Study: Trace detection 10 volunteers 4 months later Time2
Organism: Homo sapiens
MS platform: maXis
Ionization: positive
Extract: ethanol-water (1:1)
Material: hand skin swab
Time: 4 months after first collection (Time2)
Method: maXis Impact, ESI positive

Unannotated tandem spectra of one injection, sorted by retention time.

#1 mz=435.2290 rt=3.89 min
433.259:72 | 433.218:100 | 419.289:70 | 399.218:50 | 392.114:48 |
289.150:47 | 277.217:44 | 277.174:42 | 255.110:47 | 246.120:52 |
236.173:55 | 225.109:43 | 165.015:45 | 150.097:43

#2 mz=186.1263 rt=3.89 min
167.077:57 | 165.977:54 | 164.115:58 | 163.117:100 | 159.034:48 |
145.952:50 | 145.105:79 | 143.035:52 | 135.991:53 | 127.036:48 |
121.102:60 | 117.981:84 | 103.059:52 | 101.964:50

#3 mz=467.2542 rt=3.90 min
465.258:100 | 453.275:45 | 439.121:40 | 383.125:42 | 365.200:40 |
349.155:51 | 328.130:54 | 292.255:42 | 287.107:39 | 267.154:92 |
237.110:83 | 226.922:43 | 193.117:39 | 139.050:68

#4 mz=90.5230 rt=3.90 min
88.022:100 | 88.006:17 | 80.025:17 | 79.017:71 | 78.998:11

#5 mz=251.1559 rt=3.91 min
241.120:64 | 239.128:61 | 230.090:71 | 222.224:80 | 190.084:71 |
187.053:67 | 180.056:60 | 177.101:60 | 175.107:63 | 170.053:61 |
166.088:69 | 157.045:65 | 153.028:80 | 97.102:100

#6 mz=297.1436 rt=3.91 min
290.139:22 | 290.061:22 | 279.140:55 | 265.112:23 | 243.785:27 |
243.049:22 | 237.092:100 | 225.082:25 | 223.069:29 | 220.092:25 |
211.077:60 | 191.085:23 | 177.096:26 | 99.080:25

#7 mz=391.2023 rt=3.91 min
389.194:100 | 381.689:36 | 373.220:47 | 353.137:39 | 310.050:47 |
281.201:39 | 259.118:36 | 235.165:40 | 217.146:42 | 157.079:35 |
125.096:36 | 121.102:36 | 114.090:35 | 90.055:43

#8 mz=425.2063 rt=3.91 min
423.281:58 | 423.230:66 | 423.197:100 | 407.242:33 | 373.168:45 |
351.239:33 | 349.191:34 | 341.149:38 | 307.162:32 | 301.116:35 |
275.130:33 | 265.107:86 | 218.073:33 | 209.079:67

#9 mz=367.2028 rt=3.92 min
365.230:92 | 365.192:100 | 342.145:45 | 337.101:41 | 327.100:38 |
309.115:49 | 307.085:46 | 271.091:37 | 259.086:35 | 205.084:42 |
196.065:43 | 171.109:38 | 105.067:36 | 89.061:35

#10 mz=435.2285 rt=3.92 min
433.310:54 | 433.245:100 | 419.275:69 | 391.210:46 | 372.050:52 |
341.174:52 | 331.112:48 | 279.163:50 | 271.052:46 | 265.143:59 |
251.098:46 | 221.075:71 | 218.087:48 | 143.078:49

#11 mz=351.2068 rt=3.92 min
349.199:100 | 333.211:33 | 321.084:24 | 317.184:25 | 309.192:24 |
287.119:31 | 281.746:22 | 277.085:22 | 259.099:23 | 228.168:22 |
215.027:22 | 209.111:25 | 199.117:22 | 102.059:22

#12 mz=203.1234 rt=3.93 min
192.084:31 | 191.084:25 | 186.112:34 | 185.117:100 | 182.078:30 |
179.064:42 | 139.116:28 | 139.077:77 | 135.053:30 | 112.086:30 |
111.078:81 | 102.011:29 | 85.098:36 | 83.087:30

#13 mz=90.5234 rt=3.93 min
88.064:4 | 88.022:100 | 87.001:22 | 80.015:23 | 79.016:23

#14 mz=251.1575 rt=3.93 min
242.095:65 | 234.111:74 | 226.104:69 | 221.099:61 | 221.042:66 |
220.105:66 | 212.066:67 | 211.114:65 | 180.080:71 | 175.115:92 |
169.120:100 | 155.113:66 | 109.066:62 | 93.074:64

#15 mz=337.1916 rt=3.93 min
335.212:62 | 335.180:79 | 327.143:55 | 319.181:73 | 317.209:54 |
315.142:55 | 313.188:53 | 291.157:66 | 240.096:56 | 223.134:80 |
222.082:54 | 177.104:58 | 175.073:51 | 167.068:100

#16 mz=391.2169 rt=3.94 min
389.195:46 | 373.218:59 | 355.212:31 | 282.113:19 | 262.116:29 |
245.137:67 | 231.125:100 | 227.130:19 | 217.140:25 | 213.114:23 |
203.127:30 | 175.155:18 | 163.050:18 | 125.097:19

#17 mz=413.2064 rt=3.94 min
411.229:45 | 411.190:57 | 411.138:43 | 393.213:55 | 375.270:43 |
351.128:46 | 295.185:50 | 280.135:41 | 277.217:41 | 261.115:39 |
217.149:70 | 197.077:100 | 195.152:46 | 158.021:43

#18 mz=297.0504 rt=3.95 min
257.007:19 | 255.008:44 | 239.242:16 | 229.017:19 | 202.981:36 |
200.987:30 | 184.995:22 | 176.039:43 | 174.992:21 | 172.992:26 |
160.972:66 | 159.980:16 | 158.975:100 | 109.075:42

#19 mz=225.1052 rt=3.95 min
214.109:59 | 213.088:61 | 208.114:64 | 207.185:70 | 197.009:55 |
193.076:58 | 181.081:54 | 160.075:73 | 147.123:69 | 143.958:100 |
135.924:59 | 125.105:67 | 105.032:55 | 95.083:57

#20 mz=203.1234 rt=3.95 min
185.116:99 | 180.078:47 | 172.075:42 | 170.056:35 | 166.052:31 |
163.050:49 | 157.075:32 | 156.066:34 | 139.073:100 | 134.053:42 |
111.080:71 | 107.086:32 | 93.070:31 | 83.085:35

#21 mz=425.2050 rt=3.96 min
423.272:86 | 423.233:100 | 423.228:94 | 423.206:51 | 401.144:43 |
400.129:53 | 393.199:44 | 354.196:41 | 335.215:51 | 225.107:57 |
205.196:41 | 179.056:42 | 117.090:41 | 114.067:40

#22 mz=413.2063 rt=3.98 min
411.237:100 | 392.134:46 | 381.776:47 | 371.053:47 | 331.188:45 |
273.140:49 | 251.194:47 | 234.175:62 | 179.062:45 | 171.099:77 |
169.100:49 | 125.096:47 | 110.070:54 | 85.066:46

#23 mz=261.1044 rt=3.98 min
235.059:83 | 231.091:88 | 219.097:91 | 206.055:74 | 205.014:83 |
203.112:82 | 199.095:84 | 194.053:96 | 184.095:100 | 171.057:84 |
164.083:84 | 155.103:81 | 147.077:91 | 82.029:74

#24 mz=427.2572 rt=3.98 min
425.223:100 | 423.810:29 | 294.092:31 | 280.078:29 | 257.057:31 |
245.049:30 | 193.164:27 | 175.136:31 | 165.168:34 | 149.090:45 |
137.057:28 | 121.071:28 | 111.121:27 | 101.099:28

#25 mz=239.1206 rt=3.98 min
227.138:34 | 221.123:45 | 216.079:50 | 202.146:43 | 196.043:36 |
187.083:37 | 165.158:35 | 164.063:40 | 163.073:100 | 154.022:34 |
125.096:37 | 117.086:37 | 106.034:35 | 97.099:69

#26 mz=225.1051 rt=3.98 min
225.108:100 | 223.140:27 | 213.105:29 | 203.092:32 | 202.103:28 |
202.058:30 | 200.139:31 | 174.071:31 | 161.966:26 | 124.039:26 |
113.974:32 | 109.095:27 | 108.032:28 | 99.078:29

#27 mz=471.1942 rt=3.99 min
469.246:76 | 469.187:35 | 468.299:36 | 416.199:34 | 323.124:31 |
310.153:89 | 309.148:100 | 259.122:45 | 235.078:42 | 207.096:38 |
196.077:31 | 161.060:37 | 137.059:42 | 133.072:39

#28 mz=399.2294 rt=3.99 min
359.173:57 | 341.061:56 | 289.123:54 | 251.052:60 | 239.120:100 |
235.040:54 | 217.146:52 | 183.071:52 | 174.090:51 | 139.077:52 |
125.094:56 | 119.082:53 | 96.087:53 | 95.008:53

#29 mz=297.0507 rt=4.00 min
295.109:23 | 257.003:23 | 255.008:52 | 202.985:18 | 200.986:33 |
184.993:19 | 176.039:12 | 174.989:19 | 172.993:25 | 160.971:42 |
159.977:13 | 158.976:100 | 109.075:32 | 95.091:18

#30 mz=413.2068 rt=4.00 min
413.212:100 | 411.243:36 | 411.202:57 | 337.190:18 | 325.109:15 |
312.143:16 | 297.089:19 | 295.182:16 | 276.883:16 | 218.085:16 |
153.093:17 | 151.072:23 | 129.068:15 | 107.086:15

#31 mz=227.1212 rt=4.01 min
227.124:100 | 225.112:20 | 215.061:22 | 215.033:21 | 209.153:20 |
208.109:22 | 206.027:21 | 196.099:22 | 169.092:20 | 162.023:21 |
143.967:21 | 143.932:23 | 119.973:20 | 99.042:24

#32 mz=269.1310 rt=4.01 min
258.095:85 | 257.194:88 | 257.095:80 | 251.165:78 | 248.124:95 |
247.103:100 | 235.095:77 | 225.118:85 | 215.141:88 | 209.077:82 |
194.089:89 | 177.133:81 | 128.041:89 | 111.044:76

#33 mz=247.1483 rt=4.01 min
244.090:53 | 227.115:68 | 224.086:67 | 217.119:58 | 208.109:78 |
201.152:89 | 199.109:53 | 198.992:53 | 173.118:93 | 166.185:60 |
155.103:100 | 144.037:56 | 109.102:59 | 95.087:57

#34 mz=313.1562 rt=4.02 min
311.160:9 | 303.136:7 | 293.171:9 | 291.120:7 | 273.262:8 |
232.936:8 | 212.201:100 | 177.085:7 | 143.021:7 | 125.098:8 |
119.084:9 | 111.079:7 | 105.069:13 | 102.053:7

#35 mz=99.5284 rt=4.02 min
97.010:89 | 91.023:95 | 78.998:100

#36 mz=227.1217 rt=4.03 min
217.122:98 | 217.071:98 | 216.105:100 | 207.093:95 | 194.084:94 |
192.106:89 | 173.017:81 | 165.017:87 | 155.108:86 | 153.089:98 |
143.958:86 | 137.061:81 | 135.087:87 | 129.969:100

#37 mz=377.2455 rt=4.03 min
375.170:32 | 360.251:82 | 359.244:100 | 319.126:35 | 310.190:37 |
304.080:37 | 259.192:33 | 256.094:39 | 209.120:33 | 195.075:32 |
175.142:37 | 147.096:38 | 125.100:47 | 113.096:32

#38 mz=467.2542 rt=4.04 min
465.314:82 | 465.274:100 | 465.246:61 | 459.227:52 | 451.126:50 |
449.255:96 | 432.697:54 | 358.204:49 | 355.666:51 | 293.135:58 |
265.143:81 | 251.123:47 | 227.127:52 | 139.046:72

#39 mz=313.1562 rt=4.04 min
311.138:11 | 309.122:11 | 297.175:11 | 295.143:20 | 294.102:13 |
293.118:13 | 281.087:11 | 279.149:12 | 275.196:43 | 272.085:22 |
233.094:12 | 212.201:100 | 160.052:13 | 147.116:11

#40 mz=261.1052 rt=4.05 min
259.099:49 | 251.108:56 | 245.108:46 | 241.096:59 | 239.051:100 |
238.095:45 | 221.102:58 | 219.085:44 | 219.047:48 | 208.028:48 |
169.071:43 | 166.072:62 | 161.083:48 | 121.100:45

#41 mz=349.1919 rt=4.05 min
347.178:89 | 347.145:71 | 319.190:87 | 300.685:73 | 297.154:73 |
274.118:100 | 269.060:73 | 248.093:97 | 227.123:95 | 182.014:89 |
177.056:72 | 163.113:75 | 157.102:78 | 135.084:91

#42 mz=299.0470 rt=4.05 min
295.233:60 | 264.098:67 | 235.141:60 | 227.099:67 | 212.075:58 |
183.135:63 | 183.076:60 | 173.132:61 | 160.972:100 | 159.979:64 |
152.976:57 | 149.070:66 | 123.043:71 | 112.044:64

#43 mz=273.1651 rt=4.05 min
270.204:96 | 253.127:93 | 241.018:69 | 232.099:83 | 227.141:77 |
223.098:81 | 221.039:79 | 209.091:73 | 189.106:78 | 140.106:79 |
137.063:71 | 133.059:69 | 103.079:100 | 98.982:69

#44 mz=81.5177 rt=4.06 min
79.517:100 | 79.016:100

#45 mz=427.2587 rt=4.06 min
427.264:100 | 425.256:72 | 425.218:46 | 405.143:25 | 403.159:25 |
399.157:24 | 320.093:24 | 301.092:23 | 264.082:34 | 223.130:25 |
222.198:26 | 219.082:26 | 137.061:25 | 109.112:23

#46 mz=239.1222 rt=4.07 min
239.123:15 | 223.122:11 | 218.096:12 | 208.080:12 | 205.079:12 |
196.074:13 | 193.148:13 | 181.161:12 | 163.075:100 | 163.050:13 |
161.040:12 | 138.137:10 | 118.129:11 | 105.033:37

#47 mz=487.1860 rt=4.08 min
448.290:16 | 326.153:33 | 325.144:100 | 301.151:14 | 299.271:14 |
299.153:15 | 270.109:15 | 269.080:16 | 261.107:18 | 193.095:15 |
184.111:16 | 165.089:14 | 153.059:14 | 138.104:18

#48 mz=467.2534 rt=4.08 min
465.281:82 | 465.234:100 | 446.135:57 | 408.252:33 | 399.240:35 |
309.175:33 | 293.144:39 | 280.128:35 | 265.144:33 | 254.145:32 |
252.125:32 | 251.129:51 | 233.111:41 | 133.085:31

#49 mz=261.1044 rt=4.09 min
243.155:57 | 225.166:19 | 198.118:27 | 197.116:66 | 191.081:39 |
189.088:19 | 183.033:19 | 155.078:23 | 151.076:100 | 149.092:19 |
128.083:19 | 123.078:68 | 121.065:20 | 95.087:20

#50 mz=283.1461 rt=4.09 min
275.147:47 | 251.087:56 | 243.121:100 | 239.150:39 | 227.123:42 |
221.210:52 | 221.102:39 | 220.129:46 | 197.095:42 | 179.061:40 |
162.065:51 | 160.977:42 | 97.065:47 | 83.083:48

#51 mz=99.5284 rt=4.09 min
98.007:84 | 97.028:100 | 97.012:88 | 92.943:66 | 88.023:89 |
88.003:88 | 84.993:12 | 79.016:93

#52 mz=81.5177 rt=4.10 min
79.018:100

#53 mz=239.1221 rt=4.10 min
226.976:20 | 221.095:18 | 215.109:19 | 203.111:18 | 195.102:22 |
167.059:19 | 164.079:19 | 163.074:100 | 157.102:19 | 138.135:19 |
108.087:20 | 105.035:24 | 101.947:19 | 95.081:20

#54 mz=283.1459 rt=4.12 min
265.149:75 | 264.082:87 | 245.223:76 | 235.092:78 | 232.099:87 |
227.099:100 | 213.134:90 | 205.084:74 | 199.081:96 | 186.091:76 |
169.120:79 | 133.082:72 | 108.019:94 | 91.055:75

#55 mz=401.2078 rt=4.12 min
363.208:55 | 319.161:57 | 307.110:53 | 246.196:53 | 189.114:77 |
185.104:56 | 179.035:65 | 171.102:100 | 160.082:51 | 158.082:53 |
151.111:52 | 139.079:58 | 137.053:53 | 111.078:53

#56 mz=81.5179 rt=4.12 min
79.016:100

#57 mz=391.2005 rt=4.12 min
389.221:57 | 389.193:100 | 389.160:46 | 373.233:45 | 354.259:56 |
351.094:38 | 245.138:56 | 230.111:47 | 221.087:65 | 215.121:38 |
187.143:44 | 149.097:37 | 149.021:51 | 121.097:55

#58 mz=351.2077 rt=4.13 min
349.193:100 | 335.136:20 | 334.200:19 | 318.674:19 | 317.184:18 |
265.124:17 | 263.090:19 | 233.112:31 | 220.070:20 | 189.130:18 |
185.125:19 | 177.067:18 | 165.127:18 | 109.066:20

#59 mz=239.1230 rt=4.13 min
218.120:18 | 208.079:20 | 208.056:19 | 196.149:16 | 192.076:18 |
179.067:23 | 169.076:18 | 168.050:15 | 164.079:23 | 163.076:100 |
127.020:16 | 106.035:21 | 105.037:37 | 81.038:15

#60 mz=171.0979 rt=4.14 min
171.100:100 | 153.092:9 | 135.079:5 | 125.095:9 | 117.072:5 |
111.043:12 | 108.092:6 | 107.084:11 | 107.053:3 | 102.024:3 |
101.021:18 | 99.043:11 | 99.004:5 | 97.098:4

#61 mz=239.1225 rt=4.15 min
229.091:11 | 227.132:12 | 227.061:13 | 218.099:12 | 206.089:13 |
197.084:11 | 192.084:11 | 182.158:12 | 167.071:11 | 164.077:30 |
163.075:100 | 117.090:22 | 105.033:57 | 83.083:12

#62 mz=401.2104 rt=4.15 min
401.216:100 | 358.226:41 | 356.240:33 | 348.083:33 | 295.157:32 |
292.159:51 | 287.082:32 | 222.120:33 | 213.110:35 | 205.045:32 |
190.070:40 | 161.088:34 | 147.079:33 | 143.100:32

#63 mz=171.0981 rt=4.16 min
171.101:100 | 153.090:11 | 135.080:12 | 125.095:12 | 117.065:7 |
115.038:12 | 111.044:14 | 107.085:29 | 99.044:23 | 95.085:7 |
93.070:10 | 85.066:7 | 83.050:7 | 81.069:7

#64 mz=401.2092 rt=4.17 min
401.214:100 | 399.270:16 | 365.239:22 | 335.183:16 | 303.192:15 |
285.166:23 | 278.090:16 | 252.118:15 | 239.122:15 | 213.110:43 |
162.070:15 | 157.083:17 | 128.982:15 | 97.069:16

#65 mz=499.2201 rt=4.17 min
496.325:27 | 481.236:26 | 462.338:36 | 461.345:28 | 459.253:26 |
375.016:24 | 336.142:35 | 300.081:27 | 294.181:32 | 262.116:39 |
261.151:38 | 261.107:100 | 172.123:27 | 144.078:28

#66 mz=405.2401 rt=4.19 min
403.246:13 | 403.198:11 | 388.247:11 | 387.237:86 | 369.228:32 |
263.144:11 | 245.138:72 | 227.130:28 | 218.145:10 | 217.143:100 |
193.126:10 | 171.100:36 | 143.107:12 | 125.097:40

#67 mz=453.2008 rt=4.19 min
451.264:100 | 451.231:31 | 451.222:37 | 450.306:13 | 450.251:14 |
432.275:13 | 409.228:15 | 381.196:13 | 265.099:18 | 253.020:13 |
209.112:20 | 193.076:14 | 191.109:15 | 181.115:14

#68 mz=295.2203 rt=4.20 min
295.224:82 | 285.180:27 | 277.217:100 | 272.102:25 | 267.164:23 |
265.183:24 | 253.089:23 | 251.096:26 | 249.222:28 | 191.136:25 |
165.138:25 | 151.111:33 | 147.115:23 | 107.080:27

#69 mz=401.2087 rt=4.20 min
385.251:100 | 378.690:50 | 365.263:58 | 249.117:51 | 244.103:68 |
229.139:70 | 227.134:74 | 215.106:50 | 193.119:87 | 177.072:55 |
175.097:50 | 109.068:73 | 106.075:59 | 97.101:58

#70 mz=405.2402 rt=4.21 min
403.206:10 | 388.240:32 | 387.237:100 | 387.174:14 | 369.228:22 |
246.141:11 | 245.137:52 | 227.124:35 | 218.143:15 | 217.144:31 |
189.115:15 | 171.100:19 | 125.097:27 | 97.101:22

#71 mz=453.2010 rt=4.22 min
451.267:100 | 451.226:26 | 435.261:19 | 391.204:19 | 369.142:18 |
365.195:20 | 336.051:19 | 295.123:19 | 235.092:31 | 233.116:17 |
167.102:18 | 151.072:17 | 135.041:17 | 119.086:18

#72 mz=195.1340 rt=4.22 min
186.104:45 | 177.126:46 | 176.091:51 | 163.067:53 | 162.071:54 |
155.118:38 | 149.131:50 | 149.087:44 | 138.083:42 | 136.074:55 |
111.024:45 | 107.082:44 | 99.087:38 | 81.069:100

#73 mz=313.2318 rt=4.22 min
311.159:46 | 299.671:51 | 295.230:100 | 292.159:55 | 277.213:96 |
272.108:54 | 258.168:52 | 195.136:52 | 191.186:51 | 174.110:51 |
173.113:97 | 155.106:59 | 155.006:51 | 93.066:47

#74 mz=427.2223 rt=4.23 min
425.254:72 | 425.215:100 | 391.189:21 | 372.185:22 | 327.176:29 |
284.146:23 | 223.140:21 | 211.093:25 | 209.146:23 | 209.080:29 |
197.095:21 | 167.108:21 | 123.039:29 | 119.052:21

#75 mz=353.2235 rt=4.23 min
342.216:72 | 307.191:76 | 307.110:70 | 288.041:72 | 287.147:71 |
282.167:100 | 268.128:73 | 213.094:77 | 205.002:71 | 167.100:72 |
151.077:74 | 141.046:79 | 113.094:72 | 95.083:71

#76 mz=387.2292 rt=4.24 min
387.235:100 | 385.290:23 | 369.224:29 | 311.180:23 | 302.095:23 |
257.146:24 | 240.167:22 | 225.133:22 | 209.109:24 | 145.104:21 |
125.098:25 | 109.106:24 | 99.079:21 | 97.097:27

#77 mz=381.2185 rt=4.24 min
381.224:100 | 379.257:25 | 379.246:24 | 379.209:38 | 322.190:17 |
283.225:19 | 265.141:36 | 261.183:18 | 209.077:17 | 196.102:18 |
193.081:17 | 159.077:17 | 141.088:18 | 125.099:29

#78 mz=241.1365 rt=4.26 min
241.140:100 | 231.105:30 | 230.117:16 | 229.098:14 | 222.110:14 |
221.105:14 | 218.114:16 | 212.104:16 | 210.083:13 | 198.063:15 |
193.098:14 | 167.036:13 | 163.080:15 | 99.042:13

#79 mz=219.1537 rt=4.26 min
201.149:100 | 200.105:22 | 196.077:27 | 195.058:26 | 189.067:27 |
163.057:28 | 153.099:26 | 146.125:18 | 145.121:24 | 128.112:20 |
127.116:58 | 109.102:19 | 107.084:21 | 103.091:20

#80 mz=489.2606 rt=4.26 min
487.266:45 | 473.260:65 | 452.141:43 | 435.263:43 | 430.241:41 |
332.736:43 | 303.199:49 | 301.165:100 | 290.153:41 | 265.139:44 |
245.137:52 | 227.128:65 | 146.089:62 | 121.102:50

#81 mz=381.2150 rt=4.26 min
381.219:64 | 379.216:47 | 379.168:39 | 361.214:38 | 359.146:37 |
279.146:32 | 273.137:32 | 265.140:100 | 240.129:36 | 223.130:37 |
189.130:53 | 174.132:36 | 159.029:37 | 125.099:39

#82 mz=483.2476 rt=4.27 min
483.253:100 | 481.272:90 | 481.229:42 | 467.276:47 | 394.281:44 |
340.131:40 | 310.113:38 | 296.235:40 | 264.124:47 | 261.157:43 |
208.091:42 | 184.068:38 | 138.074:42 | 123.055:41

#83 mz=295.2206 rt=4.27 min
293.182:78 | 277.217:78 | 266.150:79 | 261.196:100 | 260.061:94 |
257.241:79 | 253.143:81 | 251.237:78 | 244.062:89 | 225.091:82 |
212.072:99 | 192.073:87 | 114.067:99 | 107.088:85

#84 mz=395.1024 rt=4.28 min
393.213:96 | 393.184:100 | 365.066:98 | 362.215:47 | 358.143:46 |
285.096:52 | 280.134:53 | 270.148:45 | 251.222:54 | 249.012:46 |
211.093:48 | 210.140:51 | 179.067:83 | 155.107:45

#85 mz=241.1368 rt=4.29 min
241.138:100 | 225.153:24 | 223.092:26 | 222.135:31 | 222.117:25 |
222.091:28 | 210.088:29 | 199.098:23 | 166.121:24 | 149.026:22 |
125.090:28 | 109.097:25 | 99.081:23 | 93.070:23

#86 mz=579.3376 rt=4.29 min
579.346:100 | 577.334:46 | 559.755:18 | 375.035:15 | 297.113:17 |
283.104:16 | 263.155:18 | 210.117:14 | 203.764:14 | 180.863:14 |
144.075:14 | 125.059:14 | 124.079:14 | 102.068:16

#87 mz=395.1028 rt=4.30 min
393.230:71 | 393.179:85 | 380.087:59 | 379.210:77 | 366.068:78 |
365.063:100 | 361.228:57 | 341.248:63 | 283.137:54 | 223.141:60 |
215.117:64 | 209.115:59 | 177.096:59 | 123.037:64

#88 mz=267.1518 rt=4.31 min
261.096:84 | 259.144:80 | 251.204:81 | 226.083:100 | 225.088:84 |
209.117:77 | 209.042:81 | 206.132:81 | 205.122:99 | 195.069:85 |
174.084:79 | 133.095:81 | 123.114:92 | 95.089:99

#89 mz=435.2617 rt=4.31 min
433.256:72 | 419.177:43 | 396.111:41 | 395.107:92 | 354.653:37 |
308.185:37 | 306.141:39 | 297.236:37 | 194.122:42 | 191.143:38 |
181.049:100 | 180.093:38 | 165.059:37 | 129.072:37

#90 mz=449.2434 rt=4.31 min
447.268:100 | 447.234:99 | 430.243:63 | 334.163:40 | 333.166:48 |
283.100:42 | 277.217:37 | 260.148:38 | 260.096:38 | 255.177:42 |
217.147:45 | 206.125:39 | 161.068:40 | 145.044:41

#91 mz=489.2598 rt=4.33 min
487.372:41 | 487.290:49 | 471.257:47 | 453.254:42 | 443.237:52 |
421.256:51 | 402.152:41 | 355.118:54 | 335.179:49 | 283.150:51 |
245.136:61 | 227.129:100 | 143.112:40 | 137.065:46
